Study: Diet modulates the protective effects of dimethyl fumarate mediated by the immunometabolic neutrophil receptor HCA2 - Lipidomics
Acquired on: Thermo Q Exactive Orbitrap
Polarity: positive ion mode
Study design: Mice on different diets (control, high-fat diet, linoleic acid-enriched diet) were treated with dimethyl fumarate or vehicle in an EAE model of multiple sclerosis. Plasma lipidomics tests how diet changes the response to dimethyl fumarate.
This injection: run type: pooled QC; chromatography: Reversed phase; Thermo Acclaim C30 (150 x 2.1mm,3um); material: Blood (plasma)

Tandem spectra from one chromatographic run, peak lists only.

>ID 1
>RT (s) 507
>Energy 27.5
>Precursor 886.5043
(645.4883, 100)
(91.9538, 53)
(146.9819, 37)
(769.4766, 25)
(86.0968, 24)
(91.9473, 23)
(828.5475, 16)
(658.0717, 9)
(476.8335, 8)
(614.3036, 8)
(324.7506, 8)
(139.8198, 7)
(673.9091, 7)
(556.9105, 7)
(553.2623, 7)
(74.9763, 6)
(74.9363, 5)

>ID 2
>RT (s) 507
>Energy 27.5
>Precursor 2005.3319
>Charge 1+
(645.4891, 100)
(769.4862, 44)
(646.4894, 24)
(828.5546, 22)
(146.9817, 20)
(666.4886, 20)
(770.4797, 13)
(542.4945, 11)
(1810.0890, 11)
(1127.5159, 8)
(547.3830, 8)
(184.0740, 7)
(383.2672, 6)
(237.1212, 5)
(162.1308, 5)

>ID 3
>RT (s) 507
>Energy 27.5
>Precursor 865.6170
(184.0744, 100)
(91.9492, 57)
(89.9323, 19)
(716.2992, 18)
(220.9258, 17)
(271.2648, 17)
(149.9691, 16)

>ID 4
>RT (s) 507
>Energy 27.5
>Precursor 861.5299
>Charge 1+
(542.4921, 100)
(91.9511, 89)
(666.4782, 63)
(297.7721, 23)
(406.8531, 21)
(189.0132, 21)
(175.0026, 20)
(184.0747, 19)
(109.0059, 19)

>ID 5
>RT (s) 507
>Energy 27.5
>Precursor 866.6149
(91.9513, 100)
(184.0737, 86)
(383.0261, 23)
(84.1163, 22)
(63.9509, 17)

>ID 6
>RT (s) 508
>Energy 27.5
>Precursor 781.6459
(184.0739, 100)
(212.1054, 44)
(185.0776, 12)
(86.0966, 9)
(91.9503, 7)

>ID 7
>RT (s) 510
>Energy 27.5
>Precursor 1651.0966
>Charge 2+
(645.4851, 100)
(828.5507, 88)
(769.4700, 79)
(725.5655, 52)
(666.4868, 40)
(829.5504, 34)
(2547.9541, 31)
(1525.0466, 26)
(542.4955, 26)
(646.4879, 22)

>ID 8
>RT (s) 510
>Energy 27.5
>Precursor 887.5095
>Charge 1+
(646.4891, 100)
(91.9500, 49)
(146.9821, 44)
(770.4793, 36)
(86.0966, 24)
(829.5528, 22)
(710.9325, 18)
(91.9553, 18)
(711.0551, 17)
(77.0533, 16)
(217.0949, 16)
(509.5391, 16)
(136.8477, 15)
(116.9627, 15)
(81.9382, 13)

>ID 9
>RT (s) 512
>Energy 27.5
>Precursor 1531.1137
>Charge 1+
(542.4922, 100)
(666.4851, 78)
(645.4877, 63)
(769.4786, 29)
(725.5577, 27)
(146.9821, 23)
(828.5579, 14)
(623.4994, 5)
(198.0898, 4)
(542.4088, 4)

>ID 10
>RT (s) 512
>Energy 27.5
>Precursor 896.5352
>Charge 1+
(645.4874, 100)
(146.9823, 39)
(769.4807, 31)
(86.0967, 29)
(828.5558, 12)
(623.5052, 11)
(91.9498, 5)

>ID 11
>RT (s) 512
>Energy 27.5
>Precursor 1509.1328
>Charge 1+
(184.0739, 100)

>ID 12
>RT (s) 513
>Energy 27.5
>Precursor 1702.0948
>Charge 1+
(645.4877, 100)
(769.4786, 52)
(828.5438, 30)
(146.9819, 15)
(623.5090, 11)
(646.4903, 8)
(1503.2721, 8)
(1433.9481, 8)
(175.7332, 5)

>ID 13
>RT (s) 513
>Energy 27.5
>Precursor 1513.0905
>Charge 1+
(184.0739, 100)
(185.0775, 8)
(125.0001, 5)

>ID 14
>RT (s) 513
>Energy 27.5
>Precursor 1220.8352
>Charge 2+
(645.4813, 100)
(184.0736, 63)
(769.4911, 41)
(646.4902, 31)
(532.4418, 28)
(696.4127, 24)
(303.4503, 20)
(285.4178, 19)
(235.0405, 18)
(280.3594, 18)
(168.7333, 15)

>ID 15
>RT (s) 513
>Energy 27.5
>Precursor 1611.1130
(645.4899, 100)
(184.0743, 99)
(646.4914, 54)
(146.9819, 46)
(671.5052, 32)
(769.4848, 32)
(727.6395, 25)
(947.9518, 24)
(622.4986, 24)
(462.5716, 23)
(770.4902, 22)
(623.5040, 21)
(563.2598, 20)
(358.9916, 18)
(216.5786, 17)
(279.3691, 16)
(171.8918, 14)
(133.6593, 11)
(114.6207, 10)
(117.0456, 10)
(111.4140, 10)
(112.5196, 9)

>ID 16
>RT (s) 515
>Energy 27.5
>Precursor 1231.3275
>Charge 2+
(645.4880, 100)
(769.4791, 52)
(828.5522, 43)
(701.5586, 32)
(577.5666, 27)
(646.4930, 26)
(770.4794, 26)
(829.5608, 15)
(760.6318, 15)
(702.5696, 8)
(623.5063, 6)
(2017.4928, 6)
(1966.5544, 6)
(866.4664, 5)
(777.7425, 5)

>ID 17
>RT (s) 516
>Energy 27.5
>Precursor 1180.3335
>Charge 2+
(645.4875, 100)
(666.4863, 97)
(542.4921, 84)
(769.4814, 49)
(828.5516, 48)
(725.5593, 43)
(701.5605, 37)
(577.5645, 28)
(667.4890, 28)
(646.4932, 28)
(760.6334, 23)
(726.5649, 18)
(829.5593, 15)
(2155.2432, 12)
(543.8682, 10)
(702.5516, 9)
(576.9736, 9)
(266.5188, 9)
(562.0325, 9)
(317.9300, 9)
(208.7136, 8)
(193.7576, 7)
(173.9554, 7)

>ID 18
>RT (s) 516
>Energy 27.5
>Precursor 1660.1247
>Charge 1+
(645.4883, 100)
(671.5019, 93)
(672.5070, 53)
(646.4893, 51)
(146.9822, 43)
(769.4846, 40)
(795.4985, 28)
(828.5551, 27)
(796.4948, 23)
(855.5781, 20)
(829.5616, 16)
(770.4827, 15)
(577.5698, 13)
(649.5222, 12)
(623.5054, 11)
(701.5621, 11)
(624.5079, 9)
(854.5813, 9)
(198.0899, 7)
(1350.7592, 7)
(868.5283, 6)
(459.7944, 5)
(333.6533, 5)
(300.6537, 5)
(321.5473, 5)

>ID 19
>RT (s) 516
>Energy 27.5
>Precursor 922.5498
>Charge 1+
(671.5039, 100)
(146.9823, 38)
(795.4952, 32)
(86.0967, 23)
(91.9508, 22)
(649.5147, 10)
(854.5618, 9)
(671.4000, 5)
(513.2340, 4)

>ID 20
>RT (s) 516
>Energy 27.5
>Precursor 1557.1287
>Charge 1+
(542.4913, 100)
(666.4838, 89)
(671.5050, 61)
(577.5703, 29)
(184.0740, 27)
(854.5723, 22)
(645.4890, 22)
(146.9820, 21)
(795.4978, 20)
(701.5556, 18)
(1331.5269, 16)
(1197.5164, 15)
(849.1603, 14)
(426.2462, 13)
(544.7000, 11)
(328.2790, 11)
(127.2619, 7)
(120.1851, 6)

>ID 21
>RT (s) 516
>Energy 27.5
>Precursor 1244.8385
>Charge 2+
(645.4879, 100)
(671.5049, 80)
(769.4766, 57)
(701.5621, 52)
(577.5686, 33)
(828.5552, 33)
(795.5036, 29)
(760.6361, 23)
(646.4982, 22)
(770.4875, 19)
(702.5720, 17)
(854.5759, 17)
(672.5070, 16)
(2444.9822, 12)
(623.5085, 11)
(1096.3912, 10)
(267.9292, 8)

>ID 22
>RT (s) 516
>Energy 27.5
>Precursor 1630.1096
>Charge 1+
(184.0740, 100)
(645.4916, 35)
(577.5703, 20)
(701.5600, 18)
(760.6402, 16)
(146.9819, 15)
(828.5590, 14)
(252.2764, 11)
(132.8047, 8)
(135.1749, 7)

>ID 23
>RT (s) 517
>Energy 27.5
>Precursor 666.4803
(91.9531, 100)
(542.4921, 60)
(449.0355, 14)
(63.9224, 12)

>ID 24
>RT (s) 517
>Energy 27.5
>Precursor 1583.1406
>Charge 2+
(828.5543, 100)
(760.6309, 94)
(769.4835, 86)
(577.5626, 86)
(701.5594, 75)
(645.4932, 74)
(2482.2852, 60)
(666.4874, 59)
(829.5515, 49)
(542.4903, 49)
(646.4944, 44)
(1742.9937, 43)
(702.5552, 37)
(956.6494, 37)
(314.1009, 33)
(232.6787, 29)

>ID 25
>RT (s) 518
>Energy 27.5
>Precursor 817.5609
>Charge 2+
(184.0739, 100)
(634.4949, 40)
(1070.1515, 27)
(214.3053, 23)
(146.9829, 19)
(282.2699, 19)
(231.5349, 17)
(163.2877, 16)
(203.4419, 15)

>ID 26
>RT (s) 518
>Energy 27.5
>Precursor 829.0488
(645.4876, 100)
(146.9822, 79)
(86.0967, 45)
(577.5640, 15)
(91.9529, 15)
(623.5067, 14)
(769.4797, 11)
(701.5514, 8)
(646.4864, 6)
(513.2401, 5)

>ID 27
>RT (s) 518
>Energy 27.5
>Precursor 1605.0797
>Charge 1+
(184.0740, 100)
(577.5664, 28)
(701.5601, 20)
(645.4911, 19)
(1273.8256, 16)
(1369.7888, 12)
(834.2267, 12)
(578.5712, 12)
(461.7934, 12)
(146.9818, 12)
(733.9093, 12)
(515.8391, 11)
(386.5414, 10)
(558.9218, 10)
(502.1372, 10)
(272.9191, 10)
(495.7688, 10)
(378.4523, 9)
(200.3077, 9)
(113.3530, 8)
(164.0824, 7)
(115.5763, 5)

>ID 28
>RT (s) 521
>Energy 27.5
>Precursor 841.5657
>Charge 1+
(91.9498, 100)
(91.9559, 33)
(388.4301, 15)
(450.1301, 14)
(73.9647, 14)
(106.9968, 13)

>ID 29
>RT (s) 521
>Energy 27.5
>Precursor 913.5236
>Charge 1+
(91.9511, 100)
(645.4831, 79)
(146.9821, 53)
(86.0966, 37)
(577.5629, 34)
(672.5112, 31)
(100.9772, 16)

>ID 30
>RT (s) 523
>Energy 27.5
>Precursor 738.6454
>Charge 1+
(184.0740, 100)

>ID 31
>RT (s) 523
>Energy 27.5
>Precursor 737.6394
(184.0741, 100)

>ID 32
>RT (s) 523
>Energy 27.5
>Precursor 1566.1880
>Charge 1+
(577.5636, 100)
(701.5565, 84)
(645.4879, 50)
(184.0738, 47)
(769.4818, 27)
(760.6334, 27)
(146.9816, 14)
(828.5561, 13)
(623.5042, 9)
(1215.8153, 8)
(1179.6016, 7)
(804.6077, 7)
(578.5790, 6)
(497.2502, 6)
(690.3979, 6)
(198.0912, 5)
(185.0769, 5)
(660.1968, 5)
(185.0933, 4)

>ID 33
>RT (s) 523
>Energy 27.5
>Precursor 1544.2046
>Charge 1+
(184.0740, 100)
(577.5668, 13)
(146.9825, 8)
(701.5580, 8)
(702.5586, 6)
(1462.4810, 6)
(760.6117, 6)
(362.8694, 4)
(298.5430, 4)

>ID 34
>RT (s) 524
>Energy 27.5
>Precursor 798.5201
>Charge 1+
(184.0741, 100)
(91.9519, 32)
(146.9822, 12)
(185.0783, 9)
(232.0002, 8)
(386.8632, 7)
(91.9469, 7)
(295.0547, 7)
(88.0763, 6)

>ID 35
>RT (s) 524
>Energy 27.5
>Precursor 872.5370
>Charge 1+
(621.4894, 100)
(146.9824, 57)
(91.9513, 54)
(745.4732, 39)
(86.0967, 35)
(804.5533, 16)
(780.2029, 13)
(108.9457, 11)

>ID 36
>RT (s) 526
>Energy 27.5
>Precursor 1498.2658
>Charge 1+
(577.5635, 100)
(701.5596, 92)
(184.0738, 79)
(760.6275, 48)
(146.9828, 29)
(1451.1187, 21)
(527.1738, 18)
(909.8774, 18)
(571.4753, 17)
(465.0203, 17)
(689.4012, 17)
(177.8321, 17)
(471.2846, 14)

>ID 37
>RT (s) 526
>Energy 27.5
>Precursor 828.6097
(645.4876, 100)
(146.9823, 82)
(86.0967, 46)
(577.5657, 17)
(623.5049, 12)
(769.4830, 12)
(701.5574, 11)
(184.0739, 7)
(513.2399, 4)

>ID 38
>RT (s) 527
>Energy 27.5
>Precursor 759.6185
(184.0741, 100)
(185.0775, 13)
(86.0967, 4)

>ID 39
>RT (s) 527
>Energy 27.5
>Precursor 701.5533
(577.5637, 100)
(91.9498, 74)
(184.0738, 65)
(479.3314, 28)
(146.9827, 26)
(268.1957, 25)
(165.0080, 23)
(71.9257, 20)
(103.8957, 20)

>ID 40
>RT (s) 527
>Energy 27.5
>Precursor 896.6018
(645.4850, 100)
(91.9517, 52)
(86.0967, 47)
(146.9827, 44)
(769.4758, 28)
(701.5616, 21)
(352.2362, 14)
(577.5604, 14)
(432.3495, 12)
(296.9061, 11)

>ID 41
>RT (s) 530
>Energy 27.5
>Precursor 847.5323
(91.9514, 100)
(278.0381, 31)
(144.1729, 25)
(209.8889, 24)
(62.9176, 20)

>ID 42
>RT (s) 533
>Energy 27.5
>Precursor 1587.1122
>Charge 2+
(621.4872, 100)
(804.5538, 63)
(745.4802, 54)
(622.4907, 50)
(805.5569, 42)
(746.4842, 31)
(599.5046, 8)
(313.2745, 4)

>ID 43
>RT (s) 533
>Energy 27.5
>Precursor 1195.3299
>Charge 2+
(621.4872, 100)
(745.4803, 50)
(804.5534, 47)
(622.4905, 28)
(805.5579, 16)
(746.4839, 13)
(599.5048, 8)
(313.2760, 5)

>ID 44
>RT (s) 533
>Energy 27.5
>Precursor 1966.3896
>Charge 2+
(621.4875, 100)
(804.5538, 93)
(745.4816, 58)
(622.4915, 32)
(805.5568, 31)
(746.4793, 21)
(782.5702, 17)
(780.5549, 8)
(599.5037, 8)
(597.4909, 7)
(721.4799, 6)
(754.5356, 6)
(796.5889, 6)
(1586.1073, 5)
(745.6092, 5)
(3277.7673, 4)
(623.4959, 4)
(3488.2273, 4)
(1855.7087, 4)
(647.5075, 4)
(313.2757, 4)

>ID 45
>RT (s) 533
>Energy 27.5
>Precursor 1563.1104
(184.0740, 100)
(621.4861, 24)
(622.4946, 15)
(146.9822, 15)
(745.4772, 10)
(597.4896, 7)
(746.4877, 6)
(721.4810, 4)
(198.0898, 4)
(124.9996, 4)

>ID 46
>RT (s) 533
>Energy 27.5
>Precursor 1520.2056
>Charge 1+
(184.0739, 100)

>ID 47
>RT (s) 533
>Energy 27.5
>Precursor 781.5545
(184.0740, 100)
(91.9514, 14)
(146.9823, 8)
(86.0970, 6)
(598.4908, 5)

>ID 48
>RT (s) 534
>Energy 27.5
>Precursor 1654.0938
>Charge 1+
(621.4868, 100)
(745.4800, 42)
(804.5584, 38)
(146.9817, 17)
(1555.2205, 12)
(184.0743, 10)
(1519.8099, 9)
(467.6476, 8)
(498.5679, 7)
(388.6632, 7)
(356.3162, 7)
(256.6982, 7)
(229.6949, 6)
(206.3273, 6)
(201.9340, 6)
(211.1497, 6)
(140.3464, 5)
(175.4430, 5)
(142.4755, 5)
(160.5785, 5)

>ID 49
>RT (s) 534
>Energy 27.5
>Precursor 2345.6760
(184.0740, 100)
(621.4871, 96)
(622.4899, 49)
(745.4789, 42)
(804.5616, 35)
(805.5607, 28)
(746.4852, 26)
(623.4940, 15)
(198.0893, 15)
(1989.6729, 10)
(516.7881, 8)
(548.5713, 8)
(410.3520, 7)
(174.3820, 6)
(196.2734, 6)

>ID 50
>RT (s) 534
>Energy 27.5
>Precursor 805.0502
(146.9822, 100)
(621.4875, 89)
(86.0967, 43)
(622.4893, 15)
(745.4755, 11)
(599.5048, 11)
(313.2742, 10)
(91.9495, 10)
(69.0539, 6)
(95.0858, 4)

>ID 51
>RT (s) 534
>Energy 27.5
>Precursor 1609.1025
(621.4875, 100)
(184.0734, 69)
(745.4802, 61)
(146.9818, 60)
(622.4911, 42)
(804.5569, 33)
(774.2207, 31)
(614.7761, 29)
(1184.5800, 29)
(906.3849, 28)
(390.5213, 22)
(247.0919, 21)
(180.4252, 19)
(186.2466, 18)
(230.6555, 18)
(148.1893, 15)
